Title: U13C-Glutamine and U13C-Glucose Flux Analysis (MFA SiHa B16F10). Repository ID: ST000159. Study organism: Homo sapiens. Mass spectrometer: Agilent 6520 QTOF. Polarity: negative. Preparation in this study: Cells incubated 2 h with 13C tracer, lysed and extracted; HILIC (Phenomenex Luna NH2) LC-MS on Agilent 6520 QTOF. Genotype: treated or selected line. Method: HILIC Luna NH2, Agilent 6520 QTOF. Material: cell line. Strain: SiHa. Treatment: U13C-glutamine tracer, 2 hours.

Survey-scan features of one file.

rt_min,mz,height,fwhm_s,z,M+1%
12.09,151.026,1.2e4,24,1,10
12.09,195.051,9.5e3,26,-,-
12.11,280.969,4.0e3,103,-,-
12.12,450.979,6.2e3,71,-,-
12.16,181.008,6.5e3,108,-,-
12.19,276.942,3.8e3,128,-,-
12.26,434.947,4.7e3,80,-,-
12.29,246.981,1.8e4,108,-,-
12.31,258.986,3.3e3,116,-,-
12.34,405.156,3.7e3,155,1,34
12.36,368.976,9.2e3,85,-,-
12.39,255.107,3.8e3,48,-,-
12.41,286.973,7.9e3,102,-,-
12.41,195.051,5.8e3,15,-,-
12.42,232.925,4.2e3,79,-,-
12.42,195.082,3.7e3,17,-,-
12.51,173.104,9.2e3,58,-,-
12.54,176.983,2.0e4,133,-,-
12.57,204.970,6.5e3,82,-,-
12.61,352.944,6.0e3,98,-,-
12.66,270.941,5.8e3,73,-,-
12.84,310.933,3.7e3,66,-,-
12.87,254.960,4.8e3,145,-,-
13.11,167.020,5.5e3,20,-,-
13.12,294.903,9.3e3,54,-,-
13.12,400.867,4.9e3,49,-,-
13.16,188.939,1.7e4,56,1,4
13.16,194.939,4.3e3,67,-,-
13.17,228.931,7.0e3,47,-,-
13.17,198.965,5.8e3,85,-,-
13.21,334.895,5.7e3,50,1,10
13.21,156.953,4.1e3,58,-,-
13.24,122.968,4.8e3,48,-,-
13.32,333.059,4.8e3,24,-,-
13.39,259.977,4.1e3,20,-,-
13.46,158.026,1.2e4,22,-,-
13.46,194.005,3.6e3,24,-,-
13.47,236.016,3.5e3,21,-,-
13.49,154.013,1.9e4,22,1,11
13.51,335.027,3.6e3,15,-,-
13.51,313.044,3.3e3,16,-,-
13.54,291.063,8.8e3,16,1,11
13.54,354.059,3.8e3,20,-,-
13.54,115.005,3.3e3,20,-,-
13.56,132.031,7.4e4,20,-,-
13.56,135.041,9.2e3,21,-,-
13.56,349.044,3.8e3,21,-,-
13.57,136.044,4.8e4,21,-,-
13.57,134.038,1.0e4,20,-,-
13.57,328.064,7.7e3,20,1,17
13.57,287.050,6.4e3,15,1,13
13.57,345.029,5.2e3,24,1,18
13.59,306.083,1.4e4,19,-,-
13.59,305.079,8.0e3,19,-,-
13.59,323.048,6.2e3,20,1,21
13.59,327.062,4.7e3,20,-,-
13.59,304.075,4.5e3,18,-,-
13.61,301.066,1.1e4,18,1,17
13.61,310.096,9.0e3,18,-,-
13.61,350.047,6.1e3,20,1,19
13.61,332.077,5.3e3,18,-,-
13.62,308.088,4.2e3,17,-,-
13.66,233.064,3.5e3,22,-,-
13.67,149.056,3.2e4,23,-,-
13.67,345.086,5.1e3,22,1,25
13.69,320.098,3.0e4,18,1,12
13.69,325.114,1.8e4,17,-,-
13.69,318.091,5.7e3,18,1,30
13.69,533.096,4.0e3,17,-,-
13.71,168.028,3.4e4,29,-,-
13.71,133.051,2.2e4,25,-,-
13.71,347.096,1.2e4,19,-,-
13.71,323.106,7.9e3,17,1,22
13.71,150.060,7.4e3,22,-,-
13.71,359.045,6.9e3,20,1,21
13.71,255.047,4.0e3,37,-,-
13.72,151.063,1.8e5,23,-,-
13.72,146.046,1.4e5,23,1,9
13.72,315.081,1.3e4,17,1,18
13.72,171.038,8.5e3,29,-,-
13.72,337.063,8.5e3,20,1,19
13.72,340.073,4.3e3,17,-,-
13.72,131.046,4.0e3,22,-,-
13.74,173.045,4.0e4,29,-,-
13.74,342.080,2.0e4,18,1,13
13.74,369.078,9.2e3,21,-,-
13.74,538.113,5.2e3,15,1,19
13.76,128.036,1.8e4,24,1,10
13.76,364.061,1.5e4,21,-,-
13.77,980.015,2.8e5,4,1,21
13.77,119.036,5.3e4,4,1,7
13.77,805.984,4.0e4,4,1,19
13.77,1040.038,3.0e4,4,1,26
13.77,965.997,1.6e4,4,1,52
13.77,982.997,5.9e3,5,-,-
13.77,1001.917,4.6e3,4,-,-
13.77,999.920,4.2e3,4,1,21
13.77,367.072,3.6e3,20,-,-
13.82,213.037,7.0e3,35,-,-
13.82,208.021,5.4e3,35,-,-
13.84,279.009,6.5e3,40,-,-
13.84,273.992,5.7e3,41,1,13
13.96,145.098,1.3e4,53,-,-
14.01,540.053,1.4e4,22,1,23
14.02,662.100,8.5e3,22,1,30
14.02,562.034,8.0e3,20,1,20
14.06,228.932,5.2e3,37,-,-
14.06,221.060,4.6e3,19,-,-
14.07,294.903,5.3e3,35,-,-
14.12,156.951,3.8e3,82,-,-
14.16,188.939,1.6e4,41,-,-
14.16,122.968,1.0e4,38,-,-
14.36,194.939,4.2e3,87,-,-
14.39,116.963,7.2e3,87,-,-
14.44,175.043,2.2e4,127,-,-
14.49,980.017,3.2e5,3,1,21
14.49,119.036,5.7e4,3,1,7
14.49,805.985,4.4e4,3,1,18
14.49,999.920,5.3e3,3,-,-
14.49,705.992,5.3e3,6,1,18
14.49,1001.919,5.2e3,3,-,-
14.49,996.009,4.6e3,4,-,-
14.51,1040.037,3.6e4,3,1,29
14.51,965.998,2.0e4,3,1,44
14.51,955.972,1.1e4,5,1,22
14.51,982.999,6.9e3,3,1,22
14.69,275.122,4.8e3,19,-,-
14.71,96.970,1.5e4,23,-,-
14.71,244.057,1.0e4,26,1,10
14.72,168.043,3.1e4,24,1,6
14.72,182.059,1.6e4,25,1,8
14.72,78.960,7.5e3,25,-,-
14.72,95.963,4.3e3,23,-,-
14.72,167.036,4.0e3,23,-,-
14.72,483.094,3.6e3,18,-,-
14.76,242.080,2.8e4,22,1,9
14.76,122.982,1.0e4,20,-,-
14.79,278.047,1.0e4,22,-,-
15.26,228.099,4.7e3,19,-,-
15.26,372.022,3.6e3,38,1,21
15.27,128.036,5.8e3,24,-,-
15.29,329.061,9.7e3,29,-,-
15.29,143.046,8.4e3,23,-,-
15.29,254.078,4.5e3,26,1,16
15.29,273.092,4.0e3,25,-,-
15.31,306.077,7.7e5,23,1,13
15.31,311.093,2.5e4,23,-,-
15.31,350.040,1.4e4,32,1,17
15.31,657.123,9.8e3,20,1,28
15.32,635.141,2.4e4,18,1,26
15.32,366.016,4.8e3,36,-,-
15.32,679.105,4.2e3,20,1,31
15.32,651.115,3.8e3,18,1,28
15.32,310.087,3.3e3,20,-,-
15.34,328.058,7.4e4,27,-,-
15.34,272.089,3.0e4,23,-,-
15.34,330.058,5.4e3,26,-,-
15.34,288.066,4.5e3,24,-,-
15.36,344.032,1.1e4,30,-,-
15.39,318.077,3.5e3,23,-,-
15.41,660.132,8.9e3,15,1,36
15.49,353.049,2.6e5,20,1,21
15.51,375.031,8.1e3,19,1,24
15.64,267.092,3.7e3,15,-,-
15.71,292.892,4.5e3,29,-,-
15.74,136.937,8.0e3,31,-,-
15.74,173.958,5.6e3,37,-,-
15.74,155.947,3.5e3,35,-,-
15.76,232.924,1.4e4,29,-,-
15.79,172.958,4.5e4,103,-,-
15.79,122.969,3.5e3,41,-,-
15.81,174.956,4.3e3,33,-,-
15.84,154.947,2.8e4,105,-,-
15.86,188.056,1.4e4,12,-,-
15.87,176.046,3.8e3,17,-,-
15.89,130.052,1.2e4,9,1,9
15.89,248.973,7.9e3,38,-,-
15.89,194.939,4.6e3,36,-,-
15.91,174.041,6.9e4,10,-,-
15.91,178.053,3.9e3,9,-,-
15.92,232.010,3.7e3,5,-,-
15.94,980.018,2.9e5,4,1,21
15.94,119.035,5.2e4,3,1,7
15.94,805.986,3.9e4,4,1,17
15.94,1040.041,3.4e4,4,1,27
15.94,966.003,1.6e4,4,1,53
15.94,161.046,1.2e4,8,-,-
15.94,982.998,6.3e3,4,-,-
15.94,1001.920,5.5e3,4,1,22
15.94,999.922,5.1e3,4,-,-
15.94,705.991,5.1e3,5,-,-
15.94,996.012,4.4e3,4,-,-
15.99,232.019,3.9e3,11,-,-
16.02,116.969,5.0e3,19,-,-
16.02,194.947,4.5e3,21,-,-
16.07,141.023,3.4e3,21,-,-
16.11,115.011,2.0e4,21,1,9
16.11,117.024,8.9e3,17,-,-
16.11,248.980,8.0e3,27,-,-
16.11,613.144,4.1e3,20,1,29
16.12,136.032,9.9e3,23,-,-
16.14,133.021,8.0e4,23,1,9
16.16,137.035,5.5e4,23,1,1
16.16,207.077,5.6e3,23,-,-
16.17,71.021,3.8e3,23,-,-
16.21,302.541,2.0e4,21,2,25
16.22,606.079,1.9e5,23,1,21
16.22,628.060,4.4e4,19,1,21
16.22,644.034,1.6e4,20,1,22
16.22,650.042,8.0e3,22,1,23
16.24,494.052,4.0e3,22,1,16
16.24,609.073,3.8e3,7,-,-
16.26,666.016,6.6e3,19,1,25
16.27,563.073,8.9e3,21,1,20
16.32,565.051,6.2e4,21,-,-
16.34,587.033,1.3e4,18,-,-
16.34,447.066,5.5e3,19,-,-
16.34,173.965,4.0e3,23,-,-
16.37,425.084,2.8e4,20,1,19
16.37,566.054,1.2e4,20,1,35
16.39,603.006,5.5e3,20,1,25
16.39,314.969,4.3e3,16,-,-
16.44,265.084,4.3e3,11,1,19
16.47,216.982,1.0e4,12,1,13
16.47,118.944,7.5e3,17,-,-
16.49,252.915,1.0e4,9,1,14
16.49,1040.039,5.5e3,5,1,22
16.49,404.045,3.3e3,12,-,-
16.51,248.973,7.0e3,93,-,-
16.51,174.949,4.8e3,7,-,-
16.52,134.918,3.3e3,17,-,-
16.56,259.023,1.0e4,18,1,9
16.57,288.949,6.4e3,14,1,16
16.57,274.896,4.4e3,14,-,-
16.57,334.866,3.4e3,13,-,-
16.59,338.067,3.4e3,17,1,19
16.66,323.029,5.9e3,21,-,-
16.74,210.917,4.3e3,17,-,-
16.74,165.020,3.8e3,16,-,-
16.76,346.056,1.1e4,21,-,-
16.76,121.030,3.9e3,19,-,-
16.84,116.963,5.3e3,65,-,-
16.94,270.882,3.3e3,44,-,-
17.01,305.069,1.1e4,24,2,26
17.01,210.917,4.7e3,36,-,-
17.01,138.941,3.8e3,47,-,-
17.04,633.126,1.2e4,22,1,27
17.07,611.144,5.7e4,24,1,27
17.07,671.081,4.4e3,22,1,30
17.09,649.100,9.9e3,23,1,27
17.11,272.090,3.6e3,35,-,-
17.12,616.161,4.3e3,22,1,26
17.16,286.912,3.4e3,46,1,19
17.22,306.077,4.8e4,60,1,14
17.24,263.006,6.5e3,18,1,19
17.26,234.914,1.3e4,15,-,-
17.26,312.890,6.9e3,14,1,17
17.27,196.916,4.9e3,16,-,-
17.27,294.883,4.0e3,13,1,16
17.27,216.927,3.6e3,16,-,-
17.29,174.948,2.9e4,22,-,-
17.29,252.923,6.8e3,13,-,-
17.29,330.898,3.5e3,9,-,-
17.31,78.960,4.5e3,19,-,-
17.36,980.020,5.4e5,4,1,21
17.36,119.036,9.0e4,4,1,7
17.36,1040.042,7.0e4,4,1,26
17.36,805.987,6.8e4,4,1,18
17.36,966.002,3.3e4,4,1,47
17.36,955.973,1.6e4,4,1,21
17.36,982.999,1.3e4,4,-,-
17.36,999.923,8.9e3,4,-,-
17.36,1001.921,8.4e3,4,-,-
17.36,705.992,7.5e3,4,-,-
17.36,996.013,7.5e3,4,1,24
17.36,691.976,4.9e3,5,-,-
17.36,880.024,4.2e3,4,-,-
17.36,1030.016,3.7e3,5,-,-
17.37,352.857,3.7e3,61,-,-
17.46,350.858,9.7e3,43,-,-
17.52,177.896,6.0e3,29,-,-
17.54,159.892,5.3e3,31,-,-
17.56,194.906,2.0e5,30,-,-
17.56,272.883,5.3e4,35,1,22
17.56,195.906,3.4e4,29,-,-
17.56,196.906,1.9e4,32,1,11
17.56,310.990,3.8e3,26,-,-
17.57,116.929,4.5e4,25,-,-
17.57,176.895,2.9e4,29,-,-
17.57,138.937,3.5e3,13,-,-
17.59,114.928,4.5e3,186,-,-
17.62,117.929,5.1e3,26,-,-
17.62,303.084,3.7e3,21,-,-
17.64,192.909,1.4e4,48,-,-
17.99,980.016,3.5e5,4,1,21
17.99,119.036,5.4e4,4,1,8
17.99,805.984,4.7e4,4,1,14
17.99,1040.037,3.4e4,3,1,25
17.99,966.000,1.9e4,3,1,53
17.99,955.971,1.2e4,5,-,-
17.99,982.996,7.1e3,4,-,-
17.99,999.919,5.7e3,4,-,-
17.99,705.990,5.3e3,4,-,-
17.99,996.010,5.1e3,5,1,14
17.99,1001.918,4.9e3,4,1,22
17.99,957.970,4.4e3,6,1,22
18.01,422.088,3.8e3,20,1,22
18.16,275.017,4.0e3,19,-,-
18.26,193.027,9.7e3,20,-,-
18.26,115.022,3.4e3,16,-,-
18.27,195.033,2.9e4,21,-,-
18.29,196.036,1.0e4,20,1,19
18.31,191.020,7.7e4,20,1,10
18.31,579.026,9.7e3,21,-,-
18.31,194.030,9.4e3,19,-,-
18.31,111.009,5.4e3,21,1,16
18.39,1040.038,1.0e4,4,1,31
18.39,966.001,5.8e3,4,-,-
18.62,980.016,2.4e5,4,1,22
18.62,119.036,4.1e4,4,1,6
18.62,805.984,3.2e4,4,1,17
18.62,1040.036,3.1e4,3,1,26
18.62,965.999,1.3e4,3,1,57
18.62,982.995,4.9e3,4,-,-
18.62,999.921,4.0e3,5,-,-
18.62,705.991,3.7e3,4,-,-
18.62,1001.920,3.5e3,5,1,27
18.64,234.922,3.5e3,36,-,-
18.71,220.887,3.8e3,169,-,-
18.81,402.011,5.6e3,18,-,-
18.82,188.904,4.4e3,157,-,-
18.84,248.870,3.8e3,168,-,-
18.87,440.132,1.4e4,22,1,25
18.91,1040.037,8.0e3,4,1,27
18.91,965.999,5.3e3,4,-,-
19.04,132.937,8.7e3,298,-,-
19.09,402.995,1.5e4,21,-,-
19.16,426.022,4.8e4,21,1,14
19.16,448.003,5.2e3,21,1,16
19.19,463.977,9.6e3,22,1,16
19.22,263.007,3.6e3,62,-,-
19.31,980.015,2.7e5,4,1,21
19.31,119.036,4.6e4,4,1,6
19.31,805.983,3.4e4,4,1,16
19.31,1040.036,2.5e4,4,1,7
19.31,965.996,1.4e4,4,1,53
19.31,1041.038,6.2e3,9,-,-
19.31,982.999,5.5e3,4,-,-
19.31,705.989,4.4e3,4,-,-
19.31,999.922,4.3e3,4,-,-
19.37,212.911,3.4e3,113,-,-
19.47,176.896,4.8e3,17,-,-
19.51,240.051,7.3e3,18,-,-
19.52,320.063,4.0e4,21,1,14
19.52,358.018,9.9e3,19,1,16
19.56,342.044,5.2e3,20,-,-
19.57,302.052,2.4e4,20,1,15
19.57,176.895,4.2e3,16,-,-
19.72,214.913,3.4e3,37,-,-
19.74,338.989,3.9e3,23,-,-
19.82,176.899,4.4e3,8,-,-
19.89,270.882,7.8e3,413,-,-
19.92,210.915,1.0e4,366,-,-
19.96,442.017,5.7e3,22,1,19
20.17,176.896,4.2e3,10,-,-
20.24,286.912,3.6e3,66,-,-
20.29,176.899,5.2e3,20,-,-
20.31,402.010,4.3e3,23,-,-
20.34,481.977,1.3e4,23,-,-
20.39,519.933,4.7e3,23,-,-
20.44,542.901,4.7e3,25,-,-
20.46,402.995,1.4e4,25,-,-
20.47,504.942,7.0e3,27,-,-
20.47,323.029,3.5e3,25,-,-
20.49,482.961,4.0e4,26,-,-
20.49,520.917,1.1e4,26,-,-
20.51,176.895,4.9e3,22,-,-
20.52,306.077,3.3e4,180,-,-
20.54,483.965,5.5e3,24,-,-
20.57,307.079,5.6e3,171,-,-
20.59,545.943,3.5e3,36,-,-
20.61,134.047,4.2e3,29,-,-
20.62,263.475,5.2e3,26,-,-
20.66,527.966,1.9e4,30,1,21
20.66,346.056,8.1e3,31,1,16
20.67,505.988,1.1e5,29,1,14
20.67,543.944,2.9e4,32,1,15
20.67,448.002,5.2e3,35,-,-
20.67,176.901,4.4e3,6,-,-
20.67,547.944,4.1e3,27,1,25
20.69,565.932,8.4e3,34,1,23
20.69,581.900,5.2e3,32,-,-
20.69,354.856,3.5e3,315,-,-
20.72,426.022,2.9e4,32,1,13
20.72,516.971,4.0e3,25,-,-
20.76,176.896,4.4e3,10,-,-
21.14,980.018,7.3e5,4,1,21
21.14,119.036,1.0e5,4,1,6
21.14,805.986,9.0e4,4,1,15
21.14,1040.040,8.7e4,4,1,27
